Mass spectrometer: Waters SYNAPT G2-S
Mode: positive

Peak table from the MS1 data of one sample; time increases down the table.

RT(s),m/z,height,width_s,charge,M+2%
269,301.076,3.1e2,7,-,-
270,412.142,7.0e3,5,1,8
270,439.163,5.3e3,4,1,-
270,239.060,3.9e3,7,-,-
270,223.094,3.8e3,5,-,-
270,277.047,3.5e3,5,1,-
270,322.127,2.4e3,5,1,-
270,364.139,1.9e3,5,-,-
270,165.091,1.7e3,5,-,-
270,299.092,1.4e3,5,-,-
270,325.212,1.3e3,5,-,-
270,267.121,1.2e3,5,-,-
270,454.129,1.2e3,4,-,-
270,245.076,1.1e3,5,-,-
270,188.108,8.4e2,5,-,-
270,458.201,7.7e2,5,-,-
270,267.157,6.8e2,5,-,-
270,249.148,6.7e2,10,-,-
270,137.097,5.7e2,7,-,-
270,173.084,5.6e2,5,-,-
270,147.081,4.8e2,6,-,-
270,269.135,4.7e2,6,-,-
270,434.124,4.0e2,4,-,-
270,251.128,4.0e2,14,-,-
270,315.062,4.0e2,4,-,-
270,461.147,3.9e2,4,-,-
271,239.059,3.7e3,5,-,-
271,390.122,1.8e3,4,-,-
271,372.238,1.5e3,5,-,-
271,304.116,1.0e3,4,-,-
271,197.062,9.9e2,4,-,-
271,396.112,8.8e2,4,-,-
271,266.145,8.7e2,5,-,-
271,236.110,8.6e2,5,-,-
271,395.077,8.4e2,4,-,-
271,119.086,6.8e2,6,-,-
271,594.337,5.0e2,11,2,-
271,433.127,4.7e2,4,-,-
272,257.081,6.5e3,4,1,-
272,163.040,4.4e2,6,-,-
272,263.164,4.2e2,8,-,-
272,207.138,3.8e2,16,-,-
273,123.044,3.6e2,6,-,-
273,799.169,3.4e2,48,-,-
275,353.066,7.9e2,5,-,-
275,345.189,4.3e2,15,-,-
275,235.134,3.9e2,13,-,-
275,263.092,3.4e2,7,-,-
275,161.132,3.3e2,24,-,-
276,194.117,6.6e2,6,-,-
276,181.123,6.5e2,6,-,-
276,163.112,6.3e2,8,-,-
276,163.075,3.2e2,9,-,-
276,189.128,3.1e2,15,-,-
277,226.144,5.3e3,5,1,-
277,265.141,3.7e3,11,-,-
277,266.137,3.1e3,7,1,-
277,406.186,1.9e3,5,-,-
277,109.102,1.0e3,8,-,-
277,232.181,9.0e2,5,-,-
277,360.148,6.0e2,12,-,-
277,151.112,5.9e2,9,-,-
277,107.086,5.6e2,8,-,-
277,123.117,5.0e2,8,-,-
277,376.215,4.6e2,8,-,-
277,275.127,3.3e2,16,-,-
277,281.115,3.0e2,11,-,-
278,209.117,6.1e2,5,-,-
278,272.149,4.8e2,4,-,-
278,411.161,4.4e2,4,-,-
278,238.143,4.2e2,5,-,-
278,294.131,4.1e2,4,-,-
279,150.092,1.1e3,5,-,-
279,168.102,6.4e2,4,-,-
280,144.992,6.7e2,36,-,-
280,441.210,4.7e2,10,-,-
281,285.076,9.7e2,6,-,-
281,253.178,5.6e2,5,-,-
282,256.154,6.0e2,5,-,-
283,445.113,6.7e3,5,1,7
283,269.081,3.9e3,5,1,-
283,193.160,7.2e2,4,-,-
283,222.111,5.1e2,5,-,-
283,409.184,3.6e2,5,-,-
283,280.097,3.2e2,10,-,-
283,336.121,3.0e2,4,-,-
284,201.149,5.7e3,4,1,-
284,399.163,5.6e3,5,1,-
284,415.130,2.5e3,5,1,-
284,165.128,2.2e3,6,1,-
284,359.170,2.0e3,6,-,-
284,147.117,1.9e3,5,-,-
284,183.138,1.8e3,6,-,-
284,314.139,9.8e2,4,-,-
284,223.131,9.6e2,6,-,-
284,443.237,7.3e2,6,-,-
284,119.086,6.4e2,6,-,-
284,304.116,6.3e2,4,-,-
284,105.070,5.1e2,4,-,-
284,447.091,4.8e2,6,-,-
284,394.208,4.3e2,4,-,-
284,513.097,3.8e2,4,-,-
285,461.251,5.3e2,6,-,-
285,421.145,4.4e2,5,-,-
287,413.266,3.1e2,36,-,-
287,267.206,2.9e2,6,-,-
288,237.147,1.6e3,10,1,-
288,239.059,1.1e3,5,-,-
288,323.183,1.0e3,4,-,-
288,397.124,7.1e2,4,-,-
288,253.155,6.7e2,4,-,-
288,275.092,6.1e2,7,-,-
288,451.124,5.4e2,5,-,-
288,223.094,4.9e2,5,-,-
288,113.964,4.6e2,30,-,-
288,299.091,4.6e2,4,-,-
289,200.128,4.0e3,6,1,-
289,249.147,2.6e3,10,1,-
289,327.123,1.6e3,5,-,-
289,125.096,1.1e3,8,-,-
289,301.073,4.0e2,6,-,-
289,137.097,3.2e2,11,-,-
290,238.075,1.0e3,6,-,-
290,437.105,7.5e2,5,-,-
290,344.244,3.9e2,7,-,-
290,171.150,3.8e2,36,-,-
290,295.150,3.5e2,9,-,-
290,298.108,3.4e2,10,-,-
291,233.081,5.6e2,5,-,-
292,149.060,9.3e2,6,-,-
292,269.136,3.2e2,7,-,-
293,286.202,7.0e2,5,-,-
293,209.154,3.6e2,12,-,-
294,144.993,8.2e2,20,-,-
294,235.171,3.0e2,8,-,-
295,226.053,2.0e3,5,-,-
295,177.128,3.7e2,9,-,-
295,289.107,3.4e2,6,-,-
296,473.231,5.7e2,6,-,-
296,311.182,3.4e2,4,-,-
296,333.132,3.3e2,4,-,-
296,174.091,3.1e2,7,-,-
298,267.158,1.3e3,5,-,-
298,475.124,9.9e2,5,-,-
298,299.091,8.5e2,4,-,-
298,233.120,7.2e2,6,-,-
299,417.155,3.0e3,5,1,-
299,182.118,6.2e2,5,-,-
300,463.184,3.6e3,6,-,-
300,164.107,1.4e3,5,-,-
300,441.203,1.3e3,5,1,-
300,232.095,1.2e3,5,-,-
300,479.157,7.0e2,5,-,-
301,150.092,1.1e3,5,-,-
301,191.107,9.3e2,5,-,-
301,194.118,9.3e2,5,-,-
302,251.162,5.8e3,7,1,-
302,411.162,2.1e3,5,-,-
302,209.117,1.8e3,11,-,-
302,153.055,1.6e3,5,-,-
302,295.102,1.4e3,5,-,-
302,107.050,7.6e2,5,-,-
302,461.178,7.0e2,4,-,-
302,265.141,6.7e2,6,-,-
302,252.100,3.6e2,4,-,-
303,200.129,3.8e3,5,-,-
303,445.204,2.9e3,5,-,-
303,440.249,2.7e3,5,1,-
303,230.118,1.0e3,5,-,-
303,252.123,7.8e2,5,-,-
303,125.097,6.6e2,4,-,-
304,298.201,6.7e2,5,-,-
306,433.174,2.5e3,4,-,-
306,396.238,1.2e3,3,-,-
308,247.092,7.4e3,7,-,-
308,241.075,4.9e3,8,-,-
308,458.160,3.5e3,6,-,-
308,645.316,2.9e3,6,-,-
310,459.166,2.3e3,5,-,-
312,280.152,4.1e3,4,-,-
333,123.045,2.4e3,7,-,-
336,344.153,4.9e3,4,-,-
337,177.164,2.8e3,8,-,-
342,271.060,4.3e3,13,-,-
343,278.136,5.9e3,4,-,-
344,266.137,6.1e3,5,-,-
345,351.017,2.4e3,6,-,-
346,221.153,2.8e3,4,-,-
346,109.102,2.8e3,6,-,-
351,1176.201,7.2e3,8,-,-
351,1046.797,5.8e3,8,-,-
351,1046.686,5.5e3,5,-,-
352,1045.962,7.4e3,7,-,-
352,1107.136,7.2e3,7,-,-
352,1038.457,6.3e3,7,-,-
352,935.260,5.5e3,7,-,-
353,1111.725,6.0e3,7,-,-
353,891.203,5.8e3,6,-,-
355,1099.485,6.3e3,8,-,-
355,1175.392,6.0e3,7,-,-
355,1102.662,5.8e3,8,-,-
355,1106.431,5.2e3,8,-,-
355,1047.403,5.1e3,7,-,-
357,891.110,7.6e3,7,-,-
370,1169.512,2.5e3,11,-,-
373,1166.261,3.5e3,14,-,-
373,985.802,3.2e3,7,-,-
373,985.754,2.7e3,7,-,-
373,995.336,1.6e3,6,-,-
375,1166.384,7.2e3,8,-,-
375,1169.326,4.9e3,15,-,-
376,121.102,1.4e3,6,-,-
377,1169.374,7.0e3,6,-,-
377,1170.010,4.3e3,10,3,-
377,351.214,2.6e3,5,-,-
378,123.117,2.0e3,6,-,-
379,1166.643,1.7e3,6,-,-
380,237.185,4.2e3,3,-,-
380,425.214,3.8e3,5,-,-
380,1181.640,2.1e3,9,-,-
381,1100.593,4.8e3,4,-,-
382,237.148,4.9e3,4,-,-
382,982.438,3.6e3,8,-,-
382,1167.896,1.8e3,11,-,-
383,1182.141,5.8e3,8,-,-
383,985.749,2.2e3,15,-,-
383,1036.676,1.7e3,14,-,-
384,1039.510,6.4e3,4,-,-
384,1040.623,5.0e3,12,3,-
385,1166.320,7.3e3,4,-,-
385,1169.437,7.0e3,12,-,-
385,1169.712,6.8e3,6,-,-
385,1040.284,6.1e3,6,-,-
385,1166.073,3.5e3,11,-,-
385,985.690,1.7e3,17,-,-
385,984.594,1.3e3,11,-,-
386,1166.196,6.2e3,5,-,-
386,1170.095,2.8e3,9,-,-
387,1101.187,6.6e3,9,-,-
387,462.267,4.9e3,6,-,-
387,1101.833,3.7e3,12,-,-
387,480.278,2.2e3,6,-,-
387,1115.901,1.9e3,5,-,-
387,498.288,1.7e3,5,-,-
389,985.851,1.5e3,25,-,-
390,1112.432,7.4e3,7,-,-
390,1100.354,6.8e3,8,-,-
390,1098.078,6.7e3,8,-,-
390,1039.622,1.6e3,22,-,-
391,1169.817,7.2e3,5,-,-
391,1112.489,6.8e3,7,-,-
391,1040.724,6.7e3,7,-,-
391,1036.562,6.3e3,5,-,-
391,1112.311,4.6e3,8,-,-
391,1112.372,4.2e3,7,-,-
391,1040.011,3.0e3,8,-,-
391,1100.371,2.1e3,8,-,-
392,1181.646,4.0e3,6,-,-
393,1170.139,4.6e3,15,-,-
393,1101.245,2.7e3,15,-,-
393,1036.850,2.2e3,10,-,-
393,1098.013,1.7e3,15,-,-
393,1050.631,1.1e3,10,-,-
394,984.798,1.8e3,8,-,-
395,936.412,1.3e3,13,-,-
395,995.442,9.8e2,7,-,-
396,1036.739,7.6e3,9,-,-
396,1036.961,6.7e3,5,-,-
396,1040.509,5.2e3,4,-,-
396,1040.282,4.8e3,4,-,-
396,1050.677,3.4e3,6,-,-
396,982.329,1.6e3,16,-,-
396,935.807,1.3e3,10,-,-
397,1166.637,5.3e3,4,-,-
397,1166.385,5.1e3,3,-,-
397,1040.354,2.2e3,9,-,-
397,1100.595,2.1e3,13,-,-
397,982.274,2.1e3,10,-,-
397,985.592,1.9e3,16,-,-
397,1040.064,1.5e3,11,-,-
397,1039.404,1.4e3,21,-,-
397,985.378,1.2e3,9,-,-
398,985.430,1.3e3,7,-,-
398,1050.460,1.1e3,11,3,-
399,1036.682,2.3e3,9,-,-
399,1036.899,1.5e3,9,-,-
400,1170.027,7.3e3,6,-,-
400,1101.116,7.0e3,4,-,-
400,1101.423,6.1e3,4,-,-
400,1166.433,5.8e3,12,-,-
400,1101.898,5.5e3,9,-,-
400,1097.594,5.0e3,7,-,-
400,1181.771,4.5e3,7,-,-
400,1100.429,1.3e3,5,-,-
401,1166.455,5.4e3,10,-,-
401,1112.259,5.0e3,6,-,-
401,1112.724,4.7e3,10,-,-
401,1169.210,3.6e3,9,-,-
401,1101.605,1.9e3,14,-,-
401,1186.301,1.6e3,5,-,-
401,1106.542,7.8e2,11,-,-
402,982.220,5.9e3,10,-,-
403,1169.886,1.8e3,7,3,-
403,1037.066,1.5e3,7,-,-
405,1100.420,2.8e3,15,-,-
405,1100.364,1.3e3,18,-,-
406,1170.072,5.2e3,5,-,-
406,1169.510,3.8e3,6,-,-
406,1169.324,3.7e3,13,1,-
406,985.697,1.4e3,8,-,-
406,1050.575,1.3e3,8,-,-
406,982.435,1.2e3,14,-,-
406,1097.833,1.2e3,14,-,-
406,1100.888,9.3e2,9,-,-
407,1112.130,5.2e3,7,-,-
407,1170.262,2.3e3,11,-,-
407,1170.007,1.5e3,11,-,-
407,353.230,1.4e3,10,-,-
407,1097.499,1.4e3,5,-,-
407,1100.301,1.3e3,5,-,-
407,982.275,1.3e3,9,-,-
407,984.798,1.2e3,10,-,-
407,936.563,9.0e2,10,-,-
408,1101.541,1.7e3,11,-,-
408,1170.634,1.1e3,21,-,-
408,1100.778,1.1e3,15,-,-
408,237.148,9.7e2,9,-,-
408,985.487,9.1e2,7,-,-
409,984.849,1.5e3,9,-,-
409,1039.520,1.1e3,18,-,-
410,1097.958,1.4e3,7,-,-
410,1101.470,1.0e3,5,-,-
411,1181.706,1.0e3,12,-,-
411,1122.005,1.0e3,11,-,-
411,1169.636,9.5e2,20,-,-
411,1181.513,7.1e2,5,-,-
412,1112.361,1.7e3,6,-,-
412,1166.006,9.5e2,15,-,-
412,1036.954,9.4e2,6,-,-
413,332.152,1.1e3,4,-,-
413,1112.488,9.4e2,8,-,-
413,1181.456,7.6e2,6,-,-
414,1166.071,1.2e3,11,-,-
415,1166.338,1.1e3,11,-,-
415,1097.653,8.7e2,9,-,-
416,1101.774,1.4e3,7,-,-
416,1100.415,1.1e3,13,-,-
416,1040.398,9.3e2,13,-,-
416,1169.195,7.6e2,9,-,-
416,1039.288,6.1e2,8,-,-
418,1036.793,6.5e3,9,-,-
418,1040.337,6.1e3,6,-,-
418,1101.606,1.5e3,5,-,-
418,1101.131,1.1e3,9,-,-
418,1170.136,9.2e2,8,-,-
418,144.992,6.0e2,18,-,-
419,1097.597,1.1e3,14,-,-
419,985.695,7.9e2,7,-,-
419,1101.299,6.9e2,13,-,-
420,1039.733,9.8e2,8,-,-
420,1169.575,8.1e2,14,-,-
420,1097.560,7.7e2,7,-,-
420,1169.479,7.0e2,9,-,-
420,1050.518,4.6e2,7,-,-
420,982.600,4.0e2,8,-,-
421,1100.473,1.6e3,6,1,-
421,1101.353,6.6e2,9,-,-
421,350.255,6.2e2,12,-,-
421,1050.466,4.2e2,9,-,-
423,1169.389,1.1e3,8,-,-
423,1100.302,5.9e2,12,-,-
423,1169.512,5.4e2,8,-,-
424,263.162,1.4e3,4,-,-
424,1170.578,9.5e2,11,-,-
425,1091.539,1.1e3,4,-,-
425,1040.069,5.2e2,4,-,-
425,1100.258,3.9e2,13,-,-
425,1170.823,3.2e2,8,-,-
427,464.282,1.0e3,8,1,-
427,323.183,4.9e2,5,-,-
427,1181.959,4.3e2,6,-,-
429,368.150,1.0e3,8,-,-
430,1169.138,1.1e3,20,-,-
430,1040.556,1.1e3,3,-,-
430,384.116,7.4e2,7,-,-
431,179.143,2.1e3,7,-,-
431,277.216,7.5e2,6,-,-
431,1169.320,5.5e2,6,-,-
431,235.168,5.4e2,5,-,-
431,1170.645,4.5e2,6,-,-
431,333.201,4.3e2,12,-,-
431,1040.127,3.1e2,11,-,-
432,376.259,6.5e3,3,-,-
432,982.069,3.3e2,7,-,-
433,177.164,7.8e2,5,-,-
434,423.235,1.0e3,6,-,-
434,958.458,4.0e2,11,-,-
435,460.194,7.7e2,6,-,-
435,1170.396,5.0e2,5,-,-
435,293.171,3.6e2,15,-,-
